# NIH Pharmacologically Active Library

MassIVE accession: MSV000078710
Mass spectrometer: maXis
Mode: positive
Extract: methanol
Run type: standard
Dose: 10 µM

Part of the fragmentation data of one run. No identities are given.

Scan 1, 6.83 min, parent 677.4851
184.885 : 47
185.884 : 35
236.165 : 40
247.202 : 37
316.181 : 49
350.910 : 39
358.154 : 55
380.913 : 35
397.248 : 56
423.133 : 40
449.155 : 36
481.242 : 36
557.389 : 43
596.305 : 37
624.615 : 44
642.464 : 37
671.744 : 47
677.479 : 999

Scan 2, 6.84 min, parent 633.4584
158.961 : 48
162.934 : 47
193.001 : 38
213.098 : 51
270.911 : 36
288.921 : 56
302.848 : 36
322.877 : 43
325.177 : 36
335.330 : 37
362.298 : 39
416.234 : 38
437.217 : 54
497.167 : 47
510.147 : 48
519.228 : 62
608.307 : 46
633.450 : 999

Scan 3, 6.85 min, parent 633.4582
149.124 : 43
178.101 : 34
239.874 : 38
309.818 : 31
337.835 : 35
340.863 : 40
346.324 : 32
360.765 : 33
410.810 : 31
426.414 : 33
437.246 : 38
437.288 : 31
456.775 : 33
467.218 : 34
496.199 : 32
559.181 : 34
568.852 : 34
633.454 : 999

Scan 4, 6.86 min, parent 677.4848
111.039 : 216
133.086 : 233
247.130 : 176
273.160 : 189
302.138 : 220
312.223 : 194
376.833 : 198
410.814 : 220
416.201 : 185
439.213 : 216
482.244 : 189
583.880 : 233
607.389 : 202
607.443 : 229
631.403 : 189
632.289 : 220
675.442 : 176
677.478 : 999

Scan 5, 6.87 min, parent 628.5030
107.967 : 848
116.111 : 792
149.116 : 754
177.114 : 999
241.242 : 773
256.236 : 924
267.157 : 792
274.952 : 735
291.882 : 773
404.197 : 810
410.181 : 924
413.238 : 659
437.222 : 679
470.459 : 735
475.081 : 679
563.392 : 679
586.431 : 716
625.346 : 886

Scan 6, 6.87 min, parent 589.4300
111.113 : 41
150.967 : 36
184.893 : 37
245.933 : 35
259.060 : 35
282.900 : 39
307.140 : 36
323.117 : 45
349.014 : 35
389.302 : 36
393.205 : 94
394.199 : 35
489.320 : 45
511.244 : 36
555.867 : 38
568.391 : 39
578.831 : 38
589.428 : 999

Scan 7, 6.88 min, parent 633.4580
122.068 : 86
133.095 : 81
158.957 : 62
174.998 : 86
185.882 : 76
214.976 : 66
279.120 : 81
298.213 : 59
301.145 : 62
323.299 : 78
353.172 : 74
479.350 : 78
502.243 : 60
557.698 : 60
611.132 : 62
618.451 : 104
625.813 : 62
633.451 : 999

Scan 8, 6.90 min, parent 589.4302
69.067 : 37
171.061 : 37
221.142 : 40
267.179 : 32
271.153 : 45
311.263 : 32
311.301 : 33
377.215 : 31
393.209 : 32
428.937 : 33
439.751 : 31
468.079 : 32
474.738 : 49
489.271 : 32
497.339 : 32
578.605 : 38
587.521 : 35
589.426 : 999

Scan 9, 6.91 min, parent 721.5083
129.984 : 154
172.025 : 161
175.130 : 122
182.150 : 119
222.093 : 125
232.090 : 183
270.207 : 129
302.207 : 135
335.927 : 135
368.358 : 125
388.815 : 154
445.303 : 129
496.257 : 135
649.414 : 116
685.420 : 180
685.454 : 173
718.428 : 119
721.506 : 999

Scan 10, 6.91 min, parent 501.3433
137.132 : 982
162.804 : 666
210.026 : 999
232.994 : 816
234.223 : 649
240.988 : 766
263.112 : 733
265.815 : 733
274.134 : 716
279.805 : 749
297.832 : 799
306.164 : 766
313.229 : 733
314.212 : 749
325.895 : 915
398.164 : 666
404.977 : 782
451.308 : 849

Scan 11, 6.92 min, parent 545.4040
144.070 : 32
163.139 : 32
168.990 : 34
184.892 : 32
217.256 : 35
237.142 : 45
297.286 : 37
315.749 : 39
325.155 : 34
340.224 : 33
349.161 : 37
349.184 : 47
403.708 : 34
485.971 : 32
525.300 : 40
543.156 : 33
543.812 : 33
545.401 : 999

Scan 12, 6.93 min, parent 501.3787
60.026 : 57
120.988 : 54
133.079 : 49
185.882 : 52
191.062 : 47
281.095 : 46
305.169 : 110
315.788 : 46
327.226 : 51
400.292 : 51
408.658 : 44
418.400 : 44
420.814 : 70
459.301 : 46
469.298 : 59
480.572 : 52
485.690 : 60
501.374 : 999

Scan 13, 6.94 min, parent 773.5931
163.112 : 192
175.083 : 149
189.139 : 149
219.173 : 999
220.176 : 248
237.010 : 143
261.066 : 124
265.974 : 121
301.139 : 140
305.173 : 149
340.158 : 121
379.938 : 124
400.798 : 133
513.357 : 130
644.392 : 127
658.127 : 130
663.668 : 130
771.491 : 127

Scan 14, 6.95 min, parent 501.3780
110.106 : 47
164.916 : 42
185.925 : 46
222.114 : 54
235.114 : 43
249.155 : 45
251.738 : 45
264.049 : 44
280.915 : 49
281.232 : 49
305.163 : 61
398.880 : 50
415.158 : 43
419.158 : 43
458.474 : 44
471.176 : 44
499.450 : 50
501.374 : 999

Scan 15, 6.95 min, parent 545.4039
119.080 : 393
150.129 : 176
185.109 : 164
241.081 : 180
252.904 : 221
278.302 : 205
288.160 : 184
297.111 : 176
321.905 : 172
337.107 : 205
349.196 : 213
407.256 : 180
451.973 : 160
491.317 : 176
501.360 : 164
543.432 : 160
543.470 : 180
545.404 : 999

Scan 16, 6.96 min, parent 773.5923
147.077 : 131
163.112 : 160
196.995 : 153
215.236 : 150
217.159 : 134
219.170 : 999
220.170 : 127
233.122 : 160
249.135 : 176
265.157 : 157
279.166 : 176
433.795 : 131
509.327 : 140
512.361 : 134
545.289 : 131
646.395 : 163
715.493 : 131
771.585 : 131

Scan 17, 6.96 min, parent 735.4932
156.948 : 311
224.196 : 227
241.075 : 311
243.945 : 233
268.095 : 377
271.173 : 287
346.778 : 293
351.730 : 353
352.216 : 233
356.946 : 245
393.433 : 221
400.293 : 221
499.339 : 245
553.275 : 269
577.467 : 233
733.391 : 227
733.508 : 233
735.500 : 999

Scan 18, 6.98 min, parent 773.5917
115.073 : 142
163.109 : 269
219.173 : 999
220.171 : 211
249.125 : 241
260.048 : 136
291.175 : 145
304.193 : 163
305.190 : 217
364.415 : 160
385.202 : 148
396.277 : 127
458.841 : 124
497.344 : 151
511.371 : 121
560.547 : 157
678.430 : 157
773.580 : 459

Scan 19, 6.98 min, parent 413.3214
73.087 : 186
119.944 : 105
124.835 : 118
158.155 : 105
167.859 : 108
170.999 : 179
176.786 : 182
215.020 : 118
259.182 : 101
288.106 : 101
352.776 : 186
357.732 : 142
364.711 : 192
368.213 : 182
371.286 : 111
376.907 : 105
383.091 : 128
413.322 : 999

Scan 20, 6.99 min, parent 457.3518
115.098 : 99
127.003 : 104
128.960 : 81
175.102 : 97
214.160 : 99
215.137 : 90
227.180 : 129
232.196 : 113
235.099 : 84
261.134 : 102
266.796 : 99
287.090 : 81
300.076 : 79
312.800 : 77
370.305 : 86
375.764 : 88
440.440 : 77
457.346 : 999

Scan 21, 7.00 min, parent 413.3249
93.078 : 81
107.088 : 81
110.104 : 96
119.085 : 86
158.097 : 88
167.990 : 86
176.106 : 94
185.117 : 90
194.092 : 103
235.163 : 81
242.917 : 94
243.119 : 83
263.810 : 81
314.830 : 92
371.252 : 77
394.341 : 77
411.166 : 94
413.320 : 999

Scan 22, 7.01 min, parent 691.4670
173.077 : 666
197.113 : 583
262.867 : 599
283.252 : 633
362.226 : 549
397.410 : 733
400.830 : 649
403.860 : 999
463.273 : 533
470.058 : 566
472.780 : 949
605.394 : 649
645.409 : 649
649.425 : 533
662.454 : 616
665.408 : 699
688.436 : 666
688.488 : 749

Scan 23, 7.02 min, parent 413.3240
91.058 : 73
107.045 : 71
134.100 : 77
143.078 : 77
164.160 : 84
177.172 : 97
193.198 : 95
199.057 : 102
213.141 : 107
215.169 : 79
224.160 : 84
225.891 : 80
311.337 : 80
357.886 : 79
376.435 : 84
390.784 : 82
411.318 : 95
413.322 : 999

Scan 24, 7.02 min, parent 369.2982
99.025 : 292
121.089 : 275
140.143 : 292
166.120 : 304
184.054 : 216
197.124 : 222
198.128 : 164
203.115 : 275
212.131 : 169
241.115 : 199
256.073 : 240
272.236 : 152
282.177 : 228
290.228 : 169
298.134 : 129
328.227 : 164
350.272 : 76
369.298 : 999

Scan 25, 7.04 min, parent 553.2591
87.051 : 76
107.847 : 76
117.958 : 106
119.964 : 89
120.088 : 76
130.079 : 74
232.921 : 76
249.938 : 78
261.014 : 73
275.124 : 89
275.196 : 79
277.313 : 74
419.180 : 197
420.186 : 104
511.406 : 76
551.350 : 106
551.411 : 93
553.252 : 999

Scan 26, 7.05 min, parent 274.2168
121.940 : 37
130.077 : 42
158.057 : 40
170.096 : 72
191.164 : 37
198.139 : 40
202.118 : 45
209.032 : 40
218.152 : 36
230.151 : 76
242.150 : 44
244.166 : 145
245.170 : 55
249.126 : 51
258.184 : 999
259.188 : 478
260.193 : 83
274.213 : 764

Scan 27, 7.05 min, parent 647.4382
101.060 : 224
103.079 : 145
184.882 : 130
190.070 : 163
230.105 : 138
305.885 : 130
307.136 : 148
315.894 : 134
321.312 : 185
337.992 : 159
371.159 : 134
390.324 : 134
518.869 : 192
529.683 : 177
537.042 : 138
643.892 : 174
645.418 : 138
647.443 : 999

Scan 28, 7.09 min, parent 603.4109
108.075 : 602
129.001 : 743
164.988 : 615
177.114 : 563
243.128 : 589
280.195 : 589
380.750 : 538
484.393 : 538
488.955 : 679
537.379 : 563
545.146 : 615
557.408 : 500
562.429 : 551
601.357 : 525
601.417 : 500
601.491 : 602
601.527 : 999
603.410 : 820

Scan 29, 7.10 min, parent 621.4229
111.119 : 296
128.947 : 206
168.933 : 291
170.876 : 333
210.133 : 238
240.970 : 344
259.121 : 211
281.149 : 190
309.332 : 307
330.091 : 206
459.852 : 227
496.399 : 217
515.669 : 238
524.457 : 217
533.318 : 201
547.378 : 285
619.484 : 201
621.415 : 999

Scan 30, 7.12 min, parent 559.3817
95.078 : 271
156.109 : 167
166.023 : 171
179.099 : 195
229.204 : 211
246.073 : 135
261.916 : 179
280.865 : 135
320.315 : 151
356.292 : 151
361.200 : 135
384.675 : 179
431.328 : 155
485.253 : 131
485.349 : 143
521.130 : 155
557.390 : 139
559.382 : 999

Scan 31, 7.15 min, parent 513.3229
147.077 : 636
158.969 : 610
175.067 : 571
177.120 : 610
185.887 : 545
191.104 : 623
208.159 : 571
231.127 : 610
233.153 : 597
295.193 : 545
327.127 : 714
333.238 : 597
339.652 : 636
356.187 : 545
383.168 : 623
397.256 : 675
497.495 : 597
511.370 : 999

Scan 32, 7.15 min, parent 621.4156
104.973 : 716
118.987 : 848
133.086 : 792
161.112 : 829
232.175 : 735
278.210 : 716
278.891 : 999
284.832 : 961
321.145 : 716
340.357 : 716
353.065 : 829
365.202 : 811
377.224 : 848
412.159 : 735
428.303 : 923
578.358 : 811
618.334 : 773
619.482 : 754

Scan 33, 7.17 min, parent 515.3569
115.019 : 150
119.020 : 169
121.089 : 157
143.017 : 224
156.986 : 212
167.993 : 169
184.887 : 161
190.205 : 153
194.009 : 161
245.215 : 145
284.886 : 150
301.215 : 173
314.238 : 145
385.378 : 193
473.010 : 181
498.272 : 150
513.312 : 185
515.359 : 999

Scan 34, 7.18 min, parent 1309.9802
189.120 : 83
305.232 : 85
348.182 : 79
352.960 : 105
369.199 : 112
486.739 : 83
537.310 : 117
537.392 : 999
538.398 : 357
539.388 : 92
544.755 : 90
545.313 : 88
560.481 : 81
570.220 : 81
791.141 : 115
957.495 : 97
1011.960 : 105
1034.831 : 90

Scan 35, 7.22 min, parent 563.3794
148.073 : 201
150.024 : 261
181.919 : 271
184.887 : 239
197.115 : 250
239.101 : 212
247.912 : 293
295.063 : 201
300.869 : 250
340.834 : 233
380.233 : 201
418.417 : 233
479.272 : 250
561.148 : 206
561.211 : 201
561.375 : 342
561.408 : 304
563.372 : 999

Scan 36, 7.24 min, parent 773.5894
163.109 : 187
173.056 : 223
174.941 : 192
211.095 : 201
219.173 : 651
220.177 : 268
243.094 : 187
275.190 : 201
319.873 : 187
371.148 : 187
425.289 : 219
455.194 : 219
484.660 : 187
499.784 : 187
631.253 : 187
715.509 : 227
771.513 : 187
773.583 : 999

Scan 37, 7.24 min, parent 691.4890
198.145 : 159
201.013 : 163
209.050 : 186
209.096 : 155
216.904 : 143
312.166 : 174
354.314 : 147
368.358 : 186
381.305 : 143
385.350 : 131
405.322 : 166
409.214 : 151
439.230 : 131
502.712 : 147
545.350 : 166
636.932 : 163
653.438 : 182
691.488 : 999

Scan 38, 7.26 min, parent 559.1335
131.993 : 340
147.058 : 291
151.030 : 284
165.052 : 305
174.070 : 326
231.060 : 326
272.128 : 291
300.086 : 340
356.055 : 284
357.069 : 430
381.293 : 278
413.019 : 333
499.063 : 319
517.329 : 278
526.573 : 326
537.223 : 291
556.844 : 270
559.130 : 999

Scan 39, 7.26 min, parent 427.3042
123.097 : 355
130.934 : 264
147.940 : 239
170.099 : 264
183.116 : 257
184.111 : 294
197.113 : 233
199.130 : 215
201.123 : 227
207.206 : 251
210.125 : 233
240.176 : 313
255.211 : 313
333.699 : 215
356.295 : 221
388.203 : 227
425.289 : 251
427.305 : 999

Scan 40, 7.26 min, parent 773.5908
55.930 : 187
107.965 : 187
209.951 : 170
219.173 : 774
220.172 : 251
229.999 : 174
289.164 : 183
297.235 : 170
304.950 : 196
305.190 : 247
306.210 : 208
318.113 : 191
331.825 : 179
411.770 : 196
555.412 : 191
614.606 : 204
771.115 : 238
773.588 : 999

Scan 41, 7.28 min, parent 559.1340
142.935 : 248
145.087 : 255
156.881 : 267
165.157 : 337
171.168 : 261
225.060 : 248
226.032 : 248
250.180 : 325
280.208 : 286
285.059 : 299
359.077 : 242
439.175 : 261
477.426 : 242
519.241 : 280
542.564 : 261
557.358 : 363
557.473 : 585
559.126 : 999

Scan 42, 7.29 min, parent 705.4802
158.957 : 122
184.887 : 122
219.176 : 125
223.172 : 106
248.154 : 103
357.069 : 112
362.877 : 139
404.216 : 180
420.292 : 109
427.175 : 128
435.222 : 109
495.463 : 109
504.283 : 128
605.355 : 133
663.366 : 117
663.520 : 114
691.646 : 109
705.476 : 999

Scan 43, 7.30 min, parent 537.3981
123.119 : 98
131.062 : 74
133.084 : 79
144.929 : 82
147.070 : 84
219.105 : 72
223.059 : 90
275.081 : 75
280.188 : 74
282.047 : 74
285.000 : 75
307.755 : 88
362.396 : 81
389.247 : 72
405.201 : 72
482.284 : 81
525.624 : 74
537.391 : 999

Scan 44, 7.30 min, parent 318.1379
106.054 : 100
114.009 : 800
116.013 : 155
128.063 : 95
131.083 : 138
133.102 : 229
136.071 : 115
141.021 : 999
142.027 : 293
143.018 : 445
143.079 : 121
144.022 : 95
148.155 : 91
150.132 : 95
154.138 : 98
161.098 : 288
162.102 : 91
178.121 : 227

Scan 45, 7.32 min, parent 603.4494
115.075 : 809
123.108 : 650
133.102 : 697
167.106 : 713
193.035 : 840
230.156 : 809
256.064 : 650
274.157 : 745
286.345 : 999
301.156 : 793
348.208 : 745
389.958 : 729
439.351 : 697
505.115 : 697
537.376 : 745
563.141 : 650
563.486 : 713
601.346 : 666

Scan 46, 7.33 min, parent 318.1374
94.066 : 262
114.011 : 302
115.013 : 237
116.007 : 623
121.056 : 232
134.103 : 257
135.040 : 203
135.102 : 223
141.022 : 999
142.026 : 262
143.017 : 698
144.058 : 252
150.127 : 228
163.099 : 252
178.125 : 242
181.968 : 247
186.096 : 228
244.216 : 257

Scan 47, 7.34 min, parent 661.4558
122.066 : 870
230.081 : 740
243.827 : 870
265.033 : 851
282.860 : 740
291.226 : 796
326.823 : 777
327.061 : 722
348.286 : 944
382.729 : 684
385.147 : 777
389.149 : 870
469.445 : 684
495.278 : 870
596.393 : 740
603.408 : 740
617.452 : 999
658.439 : 944

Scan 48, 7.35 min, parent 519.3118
90.998 : 121
105.073 : 107
123.115 : 114
143.014 : 191
147.867 : 121
179.154 : 166
200.069 : 116
205.112 : 112
243.134 : 196
243.162 : 134
264.130 : 102
284.123 : 114
319.150 : 125
333.176 : 116
388.231 : 107
390.324 : 105
499.895 : 134
519.305 : 999

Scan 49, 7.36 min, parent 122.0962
92.058 : 637
106.060 : 999
106.075 : 220
107.069 : 790
122.099 : 593

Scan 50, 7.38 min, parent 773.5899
75.896 : 58
163.112 : 94
205.143 : 70
213.014 : 62
218.078 : 65
219.172 : 999
220.175 : 185
238.059 : 61
249.131 : 60
282.194 : 65
304.184 : 75
306.192 : 57
455.295 : 93
496.294 : 67
497.287 : 57
568.871 : 60
741.514 : 60
773.587 : 858

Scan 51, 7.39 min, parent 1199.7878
219.170 : 138
370.201 : 77
387.275 : 95
404.929 : 77
532.206 : 81
537.390 : 999
538.400 : 253
538.476 : 82
539.397 : 75
615.441 : 88
685.412 : 127
685.452 : 106
686.460 : 102
703.389 : 91
858.662 : 79
1181.074 : 82
1187.080 : 79
1199.780 : 484

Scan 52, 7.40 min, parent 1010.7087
237.866 : 25
250.728 : 22
423.264 : 22
424.362 : 23
496.295 : 709
497.215 : 21
497.294 : 230
498.304 : 21
514.312 : 26
537.391 : 999
538.396 : 304
539.391 : 179
540.048 : 23
540.390 : 56
540.403 : 21

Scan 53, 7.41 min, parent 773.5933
122.079 : 219
123.117 : 229
163.147 : 245
219.172 : 999
250.127 : 255
298.128 : 250
301.128 : 255
305.190 : 235
314.135 : 219
387.247 : 250
496.285 : 224
496.294 : 571
537.324 : 326
566.424 : 250
626.561 : 214
771.463 : 224
772.044 : 214
773.585 : 652

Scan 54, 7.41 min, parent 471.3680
100.970 : 94
107.944 : 86
125.059 : 90
164.104 : 125
169.099 : 94
174.028 : 105
175.109 : 90
197.994 : 88
213.078 : 90
250.061 : 921
306.126 : 199
307.119 : 96
362.138 : 96
362.189 : 999
386.249 : 86
451.833 : 105
469.324 : 92
471.363 : 369

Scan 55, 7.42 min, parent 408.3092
111.117 : 286
142.151 : 356
159.045 : 272
164.102 : 328
179.000 : 384
179.119 : 286
185.047 : 314
186.107 : 321
192.134 : 265
204.172 : 335
204.986 : 293
209.133 : 307
231.932 : 293
250.175 : 999
273.219 : 280
300.141 : 356
361.188 : 314
388.227 : 286

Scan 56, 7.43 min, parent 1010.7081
45.017 : 250
222.865 : 187
251.182 : 183
344.806 : 187
496.295 : 291
499.395 : 171
500.322 : 179
512.334 : 166
523.089 : 200
536.485 : 191
537.389 : 999
538.044 : 221
538.396 : 279
540.420 : 191
625.555 : 171
711.409 : 191
757.512 : 171
873.416 : 171

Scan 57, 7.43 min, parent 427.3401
135.969 : 150
150.088 : 133
184.876 : 163
190.169 : 166
197.113 : 136
214.119 : 129
223.868 : 170
227.123 : 126
249.123 : 136
275.741 : 126
284.244 : 119
311.221 : 119
314.004 : 129
385.131 : 143
391.308 : 129
424.324 : 133
425.330 : 126
427.337 : 999

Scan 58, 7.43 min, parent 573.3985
119.957 : 258
141.118 : 270
142.923 : 276
163.076 : 276
164.107 : 339
239.015 : 264
243.131 : 339
265.156 : 314
274.870 : 251
306.164 : 270
334.190 : 327
347.157 : 302
409.141 : 283
553.395 : 302
570.348 : 339
571.365 : 264
571.461 : 264
573.396 : 999

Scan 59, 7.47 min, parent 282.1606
107.052 : 152
117.069 : 152
119.084 : 177
120.055 : 591
120.081 : 131
131.080 : 131
135.118 : 254
143.076 : 124
148.112 : 126
154.068 : 280
155.066 : 152
180.072 : 124
183.065 : 226
183.095 : 147
185.095 : 145
210.119 : 128
226.094 : 999
282.162 : 177

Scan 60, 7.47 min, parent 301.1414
171.090 : 679
185.117 : 839
197.118 : 493
203.129 : 493
212.248 : 542
213.095 : 604
216.956 : 518
225.153 : 641
230.099 : 542
230.150 : 604
230.171 : 530
231.158 : 913
244.063 : 555
246.183 : 999
247.178 : 518
282.027 : 679
286.217 : 654
287.199 : 555

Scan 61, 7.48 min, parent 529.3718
48.051 : 251
109.100 : 284
143.014 : 660
147.120 : 311
173.126 : 289
180.981 : 268
203.771 : 235
226.946 : 246
227.132 : 289
230.108 : 268
289.195 : 251
293.111 : 235
304.184 : 284
314.105 : 366
461.236 : 240
485.317 : 235
492.345 : 273
529.369 : 999

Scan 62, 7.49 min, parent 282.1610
44.954 : 236
105.044 : 219
105.068 : 210
107.047 : 377
120.054 : 789
129.069 : 236
183.062 : 570
189.953 : 223
199.099 : 219
202.835 : 214
207.106 : 253
210.087 : 214
212.143 : 249
213.142 : 236
226.095 : 999
238.102 : 236
238.132 : 223
282.159 : 652

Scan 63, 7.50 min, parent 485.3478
105.071 : 723
147.108 : 706
175.133 : 999
175.154 : 689
191.178 : 861
205.115 : 706
222.129 : 689
229.197 : 758
232.217 : 723
253.262 : 723
349.208 : 982
355.090 : 672
369.417 : 672
375.293 : 655
389.181 : 861
425.523 : 930
469.165 : 672
482.415 : 672

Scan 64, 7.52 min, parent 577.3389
63.947 : 342
117.065 : 309
135.114 : 302
152.927 : 329
156.998 : 362
169.024 : 288
222.946 : 442
238.907 : 302
240.959 : 999
242.952 : 804
337.224 : 362
339.340 : 288
409.148 : 516
410.134 : 322
426.250 : 302
451.123 : 329
534.334 : 342
575.384 : 429

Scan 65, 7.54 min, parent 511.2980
111.903 : 162
112.986 : 125
115.019 : 469
120.003 : 135
133.030 : 130
133.100 : 135
143.015 : 422
173.092 : 191
175.080 : 157
214.012 : 125
220.111 : 150
256.264 : 167
275.113 : 331
285.249 : 125
335.222 : 125
450.168 : 147
509.316 : 182
511.294 : 999

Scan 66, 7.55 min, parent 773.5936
110.886 : 62
163.104 : 59
203.087 : 65
219.172 : 999
220.174 : 88
220.202 : 61
220.968 : 56
292.181 : 67
314.079 : 57
319.264 : 59
343.721 : 59
392.258 : 56
442.289 : 60
456.691 : 65
722.731 : 59
727.554 : 59
767.875 : 60
773.586 : 628

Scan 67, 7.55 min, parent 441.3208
80.002 : 763
121.103 : 999
123.117 : 781
132.084 : 763
150.134 : 836
164.158 : 672
170.853 : 690
205.163 : 690
210.965 : 745
216.183 : 944
216.995 : 690
285.793 : 727
299.091 : 672
326.251 : 818
327.223 : 727
341.209 : 654
382.188 : 781
400.273 : 818

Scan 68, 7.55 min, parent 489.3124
121.097 : 208
127.893 : 192
147.114 : 176
148.122 : 251
161.125 : 168
217.040 : 247
265.063 : 427
297.716 : 200
313.194 : 161
321.123 : 999
322.126 : 262
324.019 : 168
330.178 : 196
377.181 : 474
378.194 : 227
379.202 : 196
398.368 : 161
450.400 : 161

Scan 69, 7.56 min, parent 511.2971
73.894 : 273
91.970 : 354
105.002 : 379
115.017 : 899
133.026 : 267
143.017 : 999
169.096 : 273
197.124 : 335
229.921 : 348
243.135 : 329
256.258 : 261
275.121 : 658
334.813 : 304
355.147 : 285
449.261 : 267
481.307 : 341
509.275 : 323
509.531 : 267

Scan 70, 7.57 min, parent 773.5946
71.061 : 133
81.910 : 108
113.051 : 108
147.075 : 110
173.855 : 110
197.135 : 117
203.138 : 151
219.172 : 907
220.175 : 396
275.867 : 112
301.191 : 108
302.259 : 133
368.110 : 106
509.350 : 234
512.357 : 166
686.443 : 110
707.450 : 122
773.585 : 999

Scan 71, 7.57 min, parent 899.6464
107.046 : 40
163.108 : 59
164.115 : 46
200.196 : 48
227.222 : 49
250.111 : 51
252.863 : 40
351.014 : 40
385.234 : 51
387.228 : 41
521.366 : 54
537.393 : 999
538.397 : 317
539.400 : 155
540.387 : 62
541.513 : 47
563.211 : 84
695.415 : 41

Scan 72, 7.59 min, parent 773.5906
163.104 : 92
172.967 : 85
203.151 : 90
219.174 : 999
220.177 : 147
287.198 : 106
302.243 : 96
303.180 : 104
455.293 : 82
456.303 : 98
509.335 : 133
511.348 : 112
512.354 : 118
537.402 : 155
544.291 : 99
770.507 : 84
771.751 : 101
773.579 : 437

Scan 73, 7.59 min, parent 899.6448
163.108 : 69
274.177 : 63
287.117 : 62
299.166 : 62
309.062 : 70
385.234 : 108
386.231 : 82
442.331 : 62
475.285 : 62
537.393 : 999
538.394 : 498
539.394 : 87
540.388 : 77
563.220 : 78
564.223 : 73
620.300 : 85
711.261 : 59
853.619 : 59

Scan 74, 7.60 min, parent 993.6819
143.015 : 102
251.042 : 68
307.108 : 92
308.114 : 41
329.213 : 29
363.170 : 165
364.176 : 90
419.232 : 46
420.231 : 73
475.299 : 36
479.266 : 722
480.271 : 248
481.273 : 69
519.258 : 46
537.392 : 999
538.398 : 285
539.391 : 93
540.404 : 41
